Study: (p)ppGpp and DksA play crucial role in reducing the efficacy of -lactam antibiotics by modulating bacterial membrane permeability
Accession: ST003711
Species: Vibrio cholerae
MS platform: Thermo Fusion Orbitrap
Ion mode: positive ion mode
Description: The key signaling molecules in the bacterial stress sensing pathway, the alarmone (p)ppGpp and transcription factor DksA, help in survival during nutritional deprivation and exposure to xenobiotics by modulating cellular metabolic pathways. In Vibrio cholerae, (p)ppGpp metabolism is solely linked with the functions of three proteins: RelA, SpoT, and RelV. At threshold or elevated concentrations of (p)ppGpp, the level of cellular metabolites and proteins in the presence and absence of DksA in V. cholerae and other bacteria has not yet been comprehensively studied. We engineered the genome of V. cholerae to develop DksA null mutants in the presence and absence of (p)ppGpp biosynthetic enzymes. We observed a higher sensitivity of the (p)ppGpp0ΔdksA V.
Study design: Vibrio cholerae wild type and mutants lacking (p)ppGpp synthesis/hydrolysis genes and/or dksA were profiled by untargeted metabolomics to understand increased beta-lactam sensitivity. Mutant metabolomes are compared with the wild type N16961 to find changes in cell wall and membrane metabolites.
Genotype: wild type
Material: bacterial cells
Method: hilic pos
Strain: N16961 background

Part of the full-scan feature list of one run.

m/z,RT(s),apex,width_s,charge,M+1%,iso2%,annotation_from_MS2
408.3680,65,2.8e5,7,1,21,-,
391.2232,65,2.5e5,7,-,-,-,
501.2846,65,2.4e5,7,-,-,-,
395.3654,65,2.4e5,7,-,-,-,
456.4413,65,2.4e5,7,-,-,-,
407.3013,65,2.0e5,7,-,-,-,
267.1720,65,1.9e5,7,-,-,-,
517.3503,65,1.8e5,5,-,-,-,
568.5663,65,1.8e5,9,1,43,-,
291.1938,65,1.6e5,7,-,-,-,
364.3418,65,1.5e5,7,-,-,-,
473.3246,65,1.4e5,11,-,-,-,
306.2791,65,1.2e5,7,-,-,-,
326.3054,65,1.1e5,7,-,-,-,
510.4153,65,1.1e5,7,-,-,-,
759.1825,65,1.1e5,7,-,-,-,
664.4912,65,1.1e5,9,1,51,-,
414.2154,66,1.0e7,9,1,20,17,
432.2382,66,8.1e6,7,1,26,3,
453.1675,66,6.1e6,7,1,27,7,
415.2115,66,4.5e6,5,1,39,7,
434.3126,66,3.0e6,9,1,28,3,C23H40N5O3+
421.3172,66,9.3e5,11,1,30,5,
584.4732,66,6.1e5,7,1,36,-,
496.4208,66,5.7e5,7,1,29,-,
540.4470,66,5.5e5,7,1,36,-,C28H62NO8+
628.4993,66,5.0e5,5,-,-,-,C32H70NO10+
539.2405,66,4.4e5,7,-,-,-,
672.5255,66,4.0e5,5,1,38,-,
512.4159,66,3.8e5,9,1,30,-,
556.4418,66,3.7e5,11,-,-,-,
468.3897,66,3.7e5,7,1,22,-,C24H54NO7+
393.1890,66,3.2e5,9,-,-,-,
517.2795,66,3.0e5,7,-,-,-,
424.3635,66,2.8e5,7,1,24,-,
716.5517,66,2.6e5,7,-,-,-,
809.5642,66,2.5e5,7,-,-,-,
393.3867,66,2.4e5,5,-,-,-,
555.2356,66,2.4e5,7,1,29,-,
437.1939,66,1.9e5,11,-,-,-,
353.1963,66,1.9e5,7,-,-,-,
119.0856,66,1.8e5,5,-,-,-,
392.8308,66,1.8e5,7,-,-,-,
380.3367,66,1.7e5,5,-,-,-,
300.2897,66,1.7e5,5,-,-,-,
499.2689,66,1.5e5,7,-,-,-,
533.3452,66,1.3e5,11,-,-,-,
788.5363,66,1.2e5,7,-,-,-,
832.5627,66,1.1e5,7,-,-,-,
810.5489,66,1.1e5,7,-,-,-,
393.1985,66,1.1e5,7,-,-,-,
445.2926,66,1.1e5,9,-,-,-,
824.5655,66,1.1e5,7,2,59,-,
361.2367,66,1.0e5,7,-,-,-,
489.3185,66,1.0e5,11,-,-,-,
766.5237,66,9.6e4,7,2,84,-,
473.2647,68,3.8e6,7,1,26,4,
460.2694,68,5.2e5,7,1,33,-,C26H38NO6+
449.3487,68,4.4e5,12,1,32,-,
272.2584,68,3.4e5,7,-,-,-,C16H34NO2+
730.2297,68,3.3e5,9,1,29,-,
600.4681,68,2.8e5,7,-,-,-,Polidocanol; C30H62O10 [M+NH4]+
112.8958,68,2.4e5,14,-,-,-,
593.4420,68,2.1e5,5,-,-,-,
760.5777,68,1.9e5,7,-,-,-,
615.4548,68,1.8e5,7,2,57,-,
637.4681,68,1.8e5,7,2,69,-,
576.4106,68,1.7e5,7,-,-,-,
571.4290,68,1.5e5,5,-,-,-,
732.5468,68,1.4e5,5,-,-,-,
272.2220,68,1.2e5,5,-,-,-,
534.3060,68,1.2e5,7,-,-,-,
557.4134,68,1.1e5,7,-,-,-,
515.2638,68,1.1e5,7,-,-,-,
708.4889,68,1.1e5,11,1,29,-,
664.4607,68,9.9e4,14,1,46,-,
238.0993,70,5.1e5,5,-,-,-,Ketamine; C13H16ClNO [M+H]+
513.3187,70,1.7e5,5,-,-,-,
703.5075,70,1.6e5,5,2,77,-,
725.5204,70,1.5e5,7,2,77,-,
448.2329,70,1.5e5,7,-,-,-,
645.4658,70,1.3e5,5,2,58,-,
469.1624,70,1.3e5,7,-,-,-,
279.0934,70,1.3e5,11,-,-,-,
244.2271,70,1.3e5,7,-,-,-,
601.4395,70,1.2e5,7,-,-,-,
747.5336,70,1.1e5,7,2,75,-,
667.4788,70,1.1e5,7,2,81,-,
339.2894,70,1.1e5,7,-,-,-,
495.3081,70,1.1e5,5,-,-,-,
485.2875,72,1.6e6,9,1,25,-,C22H46O9P+
467.2769,72,1.1e6,9,1,24,-,
511.3030,72,8.0e5,7,1,27,-,
493.2924,72,4.7e5,7,-,-,-,
449.2662,72,2.8e5,7,-,-,-,
311.2581,72,2.5e5,7,-,-,-,C19H35O3+
313.2737,72,2.2e5,7,-,-,-,
549.2589,72,1.9e5,7,-,-,-,
447.2012,72,1.2e5,7,-,-,-,
139.9147,72,1.2e5,9,-,-,-,
483.2718,74,3.8e5,9,1,25,-,C22H43O9P [M+H]+
465.2612,74,2.2e5,11,-,-,-,
501.3533,74,1.6e5,7,-,-,-,
345.1310,74,1.4e5,5,-,-,-,
316.2119,75,7.9e5,7,1,18,-,C16H30NO5+
744.5535,77,6.9e5,5,1,44,-,
754.4781,77,4.4e5,7,-,-,-,
730.5379,77,2.7e5,7,1,39,-,PE 35:2; C40H76NO8P [M+H]+
675.4400,77,1.4e5,5,-,-,-,
697.4532,77,1.3e5,7,-,-,-,
756.4966,77,1.0e5,7,-,-,-,
716.5225,79,6.7e6,7,1,44,-,PE 34:2; C39H74NO8P [M+H]+
718.5385,79,1.7e6,7,1,41,-,
719.4661,79,1.2e5,7,-,-,-,
690.5069,81,1.3e7,9,1,40,9,
290.2690,81,4.0e6,7,1,18,-,C16H36NO3+
688.4914,81,3.8e6,7,1,41,-,
664.4914,81,1.3e6,7,1,38,9,PE 30:0; C35H70NO8P [M+H]+
662.4755,81,1.2e6,7,1,36,-,
243.1830,81,9.4e5,7,2,27,-,
485.3585,81,9.0e5,9,1,25,-,C26H49N2O6+
427.3895,81,2.9e5,5,-,-,-,
351.2490,81,2.0e5,7,-,-,-,
272.2585,81,1.9e5,11,-,-,-,
660.4598,81,1.7e5,7,-,-,-,PE 30:2; C35H66NO8P [M+H]+
726.4466,81,1.3e5,9,1,36,-,
274.2742,83,1.4e7,5,1,17,1,
330.3368,83,9.9e6,5,1,21,61,C20H44NO2+
302.3055,83,9.2e6,5,1,19,77,
454.2930,83,7.3e6,5,1,23,3,LPE 16:0; C21H44NO7P [M+H]+
480.3087,83,5.4e6,5,1,25,3,LPE 18:1; C23H46NO7P [M+H]+
452.2774,83,4.5e6,5,1,23,-,LPE 16:1; C21H42NO7P [M+H]+
358.3681,83,3.7e6,5,1,23,2,C22H48NO2+
356.3524,83,1.1e6,7,1,26,-,
318.3004,83,8.9e5,7,1,19,-,
651.5670,83,7.0e5,7,1,41,-,C39H75N2O5+
374.3629,83,5.6e5,11,1,24,-,
304.2483,83,5.4e5,7,1,16,-,
625.5516,83,4.7e5,7,1,36,-,
346.3316,83,4.7e5,7,1,22,-,
343.2956,83,3.7e5,5,-,-,-,Lauramidopropyl betaine; C19H39N2O3 [M]+
492.2487,83,3.4e5,7,1,22,-,
399.3582,83,3.3e5,7,1,20,-,
482.3243,83,3.3e5,5,1,22,-,
426.2616,83,3.3e5,5,-,-,-,
306.2639,83,2.7e5,9,1,20,-,
628.3827,83,2.7e5,7,2,73,-,
520.3328,83,2.5e5,5,-,-,-,
584.3564,83,2.5e5,7,2,52,-,
476.3066,83,2.5e5,5,1,21,-,
606.3696,83,2.4e5,9,2,75,-,
650.3959,83,2.4e5,7,2,89,-,
564.3590,83,2.3e5,5,1,26,-,
672.4088,83,2.3e5,7,2,67,-,
432.2804,83,2.2e5,5,1,19,-,
402.3943,83,2.1e5,5,-,-,-,
694.4220,83,2.0e5,7,2,68,-,
623.5359,83,1.9e5,7,1,45,-,
604.3539,83,1.9e5,5,1,26,-,
648.3802,83,1.8e5,5,1,23,-,
521.3355,83,1.7e5,7,1,27,-,
608.3844,83,1.6e5,5,1,35,-,
540.3302,83,1.6e5,7,2,43,-,
494.3242,83,1.6e5,5,-,-,-,
652.4117,83,1.5e5,5,-,-,-,
716.4353,83,1.5e5,5,2,82,-,
388.2542,83,1.5e5,7,1,20,-,
706.5021,83,1.5e5,7,1,38,-,
335.2540,83,1.5e5,5,-,-,-,
692.4063,83,1.5e5,5,1,31,-,
560.3278,83,1.4e5,5,1,27,-,
649.5516,83,1.4e5,7,-,-,-,
344.2279,83,1.1e5,9,-,-,-,
696.4380,83,1.1e5,5,-,-,-,
736.4325,83,1.1e5,5,-,-,-,
678.4708,83,1.0e5,7,-,-,-,
288.2897,83,9.9e4,7,-,-,-,
516.3015,83,9.7e4,7,-,-,-,
738.4482,83,9.7e4,5,2,88,-,
518.2644,84,2.3e5,7,1,26,-,
490.2331,84,2.1e5,7,1,22,-,
562.3434,84,1.8e5,7,2,59,-,
227.1755,88,1.3e6,14,1,13,-,C12H23N2O2+
340.2595,88,4.4e5,16,1,19,-,
285.2285,88,4.4e5,11,1,13,-,
136.9403,88,3.5e5,23,-,-,-,
265.1313,88,3.4e5,12,1,13,7,
453.3436,88,2.3e5,14,1,23,-,C24H45N4O4+
378.2154,88,1.0e5,14,1,22,-,
298.0969,90,3.2e5,23,1,14,4,5'-methylthioadenosine; C11H15N5O3S [M+H]+
195.1227,90,1.1e5,14,1,9,-,
566.4277,90,1.0e5,11,1,30,-,
123.0554,93,8.5e6,14,1,6,-,C6H7N2O+
112.8959,93,5.8e5,23,-,-,-,
114.8929,93,2.0e5,23,-,-,-,
218.2115,93,1.4e5,11,1,13,-,
69.0449,97,1.3e5,14,1,6,-,
358.3681,100,9.4e5,11,1,23,-,C22H48NO2+
356.3524,100,2.5e5,9,1,25,-,C22H46NO2+
330.3369,102,3.5e6,11,1,23,2,C20H44NO2+
374.3629,102,1.4e5,9,1,24,-,C22H48NO3+
79.0214,104,4.3e5,16,-,-,-,
346.3316,104,1.1e5,11,1,25,-,
302.3055,105,3.6e6,9,1,20,2,
754.9256,105,1.1e5,11,-,-,-,
318.3003,107,2.8e5,11,1,19,-,
274.2742,109,8.1e6,11,1,17,1,
311.0988,111,1.0e6,23,1,13,-,C12H15N4O6+
137.0459,111,2.0e5,21,1,6,-,C5H5N4O+
168.0655,111,1.6e5,11,1,9,-,C8H10NO3+
176.0917,113,1.5e5,14,1,8,-,C7H14NO4+
246.2429,114,1.3e6,12,1,16,1,C14H32NO2+
735.9933,121,2.9e5,30,-,-,-,
480.3086,121,2.8e5,12,1,26,4,LPE 18:1; C23H46NO7P [M+H]+
730.0021,121,1.5e5,30,-,-,-,
731.9991,123,2.7e5,30,-,-,-,
737.9904,123,1.6e5,30,1,6,47,
550.0633,123,1.2e5,16,-,-,-,
709.0731,125,1.4e6,20,1,8,-,
454.2929,125,4.2e5,12,1,23,3,LPE 16:0; C21H44NO7P [M+H]+
707.0759,125,3.5e5,20,1,7,-,
552.0603,125,2.5e5,16,-,-,-,
554.0573,125,2.1e5,16,1,52,38,
716.0607,125,1.8e5,20,-,-,-,
444.0568,125,1.3e5,16,1,29,-,
497.0600,125,1.0e5,20,1,12,-,
874.0737,125,9.7e4,20,1,83,64,
713.0673,127,3.2e6,20,1,8,80,
711.0703,127,2.7e6,20,1,9,-,
717.0611,127,1.5e6,20,1,6,42,
338.0503,127,4.9e5,18,-,-,-,
285.0471,127,4.2e5,20,-,-,-,
340.0474,127,4.1e5,18,-,-,-,
287.0441,127,2.7e5,20,-,-,-,
283.0500,127,2.5e5,18,-,-,-,
177.0435,127,2.2e5,18,-,-,-,
336.0532,127,2.2e5,18,-,-,-,
179.0406,127,2.1e5,18,-,-,-,
721.0550,127,2.0e5,20,1,8,26,
553.0588,127,2.0e5,16,-,-,-,
551.0618,127,1.7e5,16,-,-,-,
499.0570,127,1.5e5,18,1,10,67,
342.0444,127,1.5e5,20,-,-,-,
446.0538,127,1.5e5,20,1,23,60,
391.0536,127,1.4e5,16,-,-,-,
393.0506,127,1.3e5,16,-,-,-,
733.9962,128,3.4e5,30,-,-,-,
452.2773,128,2.0e5,20,1,23,-,LPE 16:1; C21H42NO7P [M+H]+
218.2116,132,2.9e6,9,1,14,-,
754.9257,132,1.1e5,9,-,-,-,
288.2534,132,1.1e5,21,1,16,-,C16H34NO3+
231.1703,136,1.8e5,11,1,13,-,C11H23N2O3+
326.3782,136,1.1e5,9,-,-,-,
124.0394,139,9.7e6,9,1,6,-,
112.8959,139,6.2e5,55,-,-,-,
360.3625,139,1.7e5,9,1,31,-,
262.7580,139,1.0e5,14,-,-,-,
252.1091,139,1.0e5,16,1,12,-,C10H14N5O3+
260.7609,139,9.6e4,14,-,-,-,
136.0619,144,9.9e5,18,-,-,-,C5H6N5+
290.2690,144,1.8e5,14,1,20,-,C16H36NO3+
332.3314,146,1.8e7,9,1,24,3,C23H42N [M]+
306.8688,150,1.2e5,11,-,-,-,
318.3156,150,1.1e5,7,1,25,-,
426.9092,150,1.0e5,7,-,-,-,
272.1003,151,1.2e5,9,1,13,-,
212.9576,153,1.2e5,17,1,9,-,
304.3001,155,3.2e7,9,1,22,2,C21H38N [M]+
137.0459,155,7.8e6,17,1,5,-,
175.0018,155,3.8e6,17,1,6,8,
138.0429,155,1.3e5,17,-,-,-,
273.0843,155,1.2e5,14,1,9,-,C10H9N8O2+
159.0278,157,3.3e5,16,1,6,-,
311.0402,157,1.1e5,14,1,12,-,C10H8KN8O2+
152.0567,158,1.3e5,26,1,9,-,C5H6N5O+
314.3418,158,1.2e5,9,1,22,-,
326.1097,160,1.6e6,25,1,13,-,
364.0654,160,5.1e5,26,1,13,7,
404.1427,160,1.0e5,14,1,16,-,
284.3312,162,3.4e5,9,1,21,-,
268.1042,167,4.4e6,19,1,11,1,
286.3105,169,5.3e5,9,1,20,-,
314.0638,172,4.5e6,9,1,12,7,
276.1080,172,3.7e6,9,1,12,1,C11H18NO7+
298.0899,172,6.1e5,9,1,12,-,
334.1610,172,5.7e5,9,1,13,-,
256.2999,172,4.5e5,9,1,20,-,C17H38N [M]+
589.1642,172,3.6e5,7,1,23,-,
321.1657,172,2.8e5,7,1,12,-,C13H25N2O7+
352.0196,172,2.8e5,9,1,12,14,
573.1903,172,2.6e5,7,1,22,-,C22H34N2NaO14+
186.0761,172,1.2e5,9,-,-,-,C8H12NO4+
425.9522,172,9.7e4,9,1,13,46,
359.2289,178,1.5e5,9,1,18,-,C16H31N4O5+
220.1181,181,1.3e6,9,1,10,-,pantothenic acid; C9H17NO5 [M+H]+
302.1964,183,1.1e7,7,1,16,1,
258.2793,183,7.9e5,9,1,16,-,
372.2435,183,2.8e5,9,1,27,-,
258.1700,183,2.7e5,7,-,-,-,
233.1496,183,1.3e5,9,-,-,-,
446.2608,185,9.8e4,7,-,-,-,C19H36N5O7+
139.0503,187,3.5e6,7,1,6,-,Urocanic acid; C6H6N2O2 [M+H]+
402.2124,187,1.4e5,7,-,-,-,C19H32NO8+
219.1340,187,1.2e5,12,1,10,-,
112.0507,188,5.5e6,16,1,4,-,Cytosine; C4H5N3O [M+H]+
223.0939,188,2.4e6,14,1,9,-,
150.0065,188,5.1e5,18,1,5,9,
358.2278,188,2.8e5,7,-,-,-,
230.2480,190,3.0e6,7,1,16,-,
214.2530,190,1.0e5,7,-,-,-,
74.0966,192,3.2e5,227,1,6,-,
186.2216,192,1.8e5,7,-,-,-,
238.2278,192,1.5e5,7,-,-,-,C14H28N3+
288.2533,194,4.7e5,5,-,-,-,C16H34NO3+
221.1698,194,3.0e5,9,2,26,-,
202.2165,194,3.0e5,5,-,-,-,
174.1853,194,2.6e5,5,-,-,-,
244.2271,194,2.3e5,5,-,-,-,
130.1591,194,1.7e5,7,-,-,-,
441.3324,194,1.4e5,9,1,26,-,
171.1492,208,1.2e5,62,-,-,-,C9H19N2O+
202.1801,209,3.7e7,10,1,10,1,4-Hydroxy-1-(2-hydroxyethyl)-2;2;6;6-tetramethylpiperidine; C11H23NO2 [M+H]+
439.3296,209,3.1e5,7,1,19,30,
380.9764,209,1.7e5,23,1,11,41,
102.0914,209,1.5e5,17,1,9,-,C5H12NO+
158.1539,209,1.0e5,10,-,-,-,
307.0441,211,4.0e6,23,1,11,8,
269.0882,211,2.1e6,23,1,11,1,
291.0699,211,3.1e5,23,-,-,-,
203.1773,211,1.2e5,9,1,13,-,
267.0723,211,9.9e4,21,1,13,-,
575.1246,213,1.9e5,19,1,23,8,C20H24KN8O10+
137.0459,215,3.2e6,23,1,6,-,
537.1688,215,1.3e5,19,1,23,6,C20H25N8O10+
327.1411,216,1.9e5,19,1,12,-,
302.1964,227,2.7e6,11,1,16,1,
152.0568,231,1.3e6,20,1,6,-,C5H6N5O+
190.0127,231,8.5e5,18,1,6,9,
114.8928,245,2.1e5,129,-,-,-,
139.0504,247,6.3e5,11,1,7,-,Urocanic acid; C6H6N2O2 [M+H]+
244.0928,248,1.5e5,20,1,10,-,
112.0507,252,1.3e5,21,1,4,-,
150.1126,255,1.3e6,11,1,6,-,
262.7580,264,1.0e5,128,-,-,-,
194.9456,273,1.1e5,12,-,-,-,
166.0864,275,1.3e6,25,1,11,1,Phenylalanine; C9H11NO2 [M+H]+
120.0809,275,3.7e5,25,1,9,-,C8H10N+
260.0531,279,1.4e5,20,1,8,9,
86.0966,280,3.6e5,37,1,6,-,
132.1020,282,2.0e6,21,1,6,-,
188.0706,282,1.0e5,21,1,14,-,C11H10NO2+
205.0972,284,2.2e5,21,1,13,-,Tryptophan; C11H12N2O2 [M+H]+
239.1060,287,2.7e5,14,1,8,5,C8H19N2O4S+
277.0619,287,9.6e4,16,1,8,-,C8H18N2O4S [M+K]+
284.0991,293,1.6e6,16,1,12,1,C10H14N5O5+
322.0551,293,1.3e6,16,1,11,7,C10H13KN5O5+
152.0568,293,4.8e5,16,1,6,-,C5H6N5O+
306.0809,295,1.1e5,16,1,12,-,C10H13N5NaO5+
184.1332,296,1.4e5,7,-,-,-,C10H18NO2+
360.2130,298,3.3e5,11,1,18,-,C16H30N3O6+
479.1872,304,1.8e5,9,1,23,-,
198.0873,304,1.2e5,7,-,-,-,N-Acetylhistidine; C8H11N3O3 [M+H]+
336.6907,307,1.0e5,98,-,-,-,
143.1180,311,2.6e5,9,1,9,-,C7H15N2O+
144.1020,311,1.1e5,12,1,8,-,
241.2037,313,5.0e5,7,2,32,-,
156.0422,313,1.4e5,11,-,-,-,
118.0864,314,1.4e6,12,1,6,-,
176.1394,314,1.2e5,12,1,9,-,
158.1540,318,2.0e6,7,1,10,-,
150.0585,318,7.4e5,12,1,6,-,Methionine; C5H11NO2S [M+H]+
247.0578,318,5.6e5,7,1,7,-,
222.9407,318,5.5e5,9,1,6,15,
406.9181,318,2.0e5,9,1,11,20,
206.9667,318,1.9e5,9,1,5,6,
285.0137,318,1.5e5,7,-,-,-,
260.8965,318,1.4e5,12,1,4,20,
133.0319,318,1.4e5,12,-,-,-,
322.9696,318,1.3e5,7,-,-,-,
148.0427,318,1.3e5,9,-,-,-,C5H10NO2S+
428.9000,318,1.2e5,9,-,-,-,
390.9441,318,1.1e5,9,-,-,-,
334.8291,318,9.6e4,14,-,-,-,
444.8739,320,1.5e5,9,1,11,33,
482.8298,320,1.3e5,9,1,11,35,
466.8559,320,1.1e5,9,-,-,-,
346.1973,323,2.1e5,9,1,16,-,
360.2130,323,1.3e5,11,1,18,-,C16H30N3O6+
239.1060,327,2.6e5,9,-,-,-,4-(2-Hydroxyethyl)-1-piperazineethanesulfonic acid; C8H18N2O4S [M+H]+
277.0619,327,1.0e5,9,-,-,-,
148.0969,329,2.8e5,11,1,9,-,C6H14NO3+
148.0605,329,2.0e5,12,1,6,-,
185.1648,329,1.0e5,7,-,-,-,C10H21N2O+
118.0864,330,1.1e6,11,1,6,-,
72.0810,330,2.8e5,11,1,4,-,
262.9719,332,1.4e5,7,-,-,-,
129.1023,332,1.3e5,9,-,-,-,
182.0812,334,2.2e5,9,1,9,-,C9H12NO3+
206.0482,334,1.2e5,7,-,-,-,
116.0707,337,3.5e6,7,1,5,-,
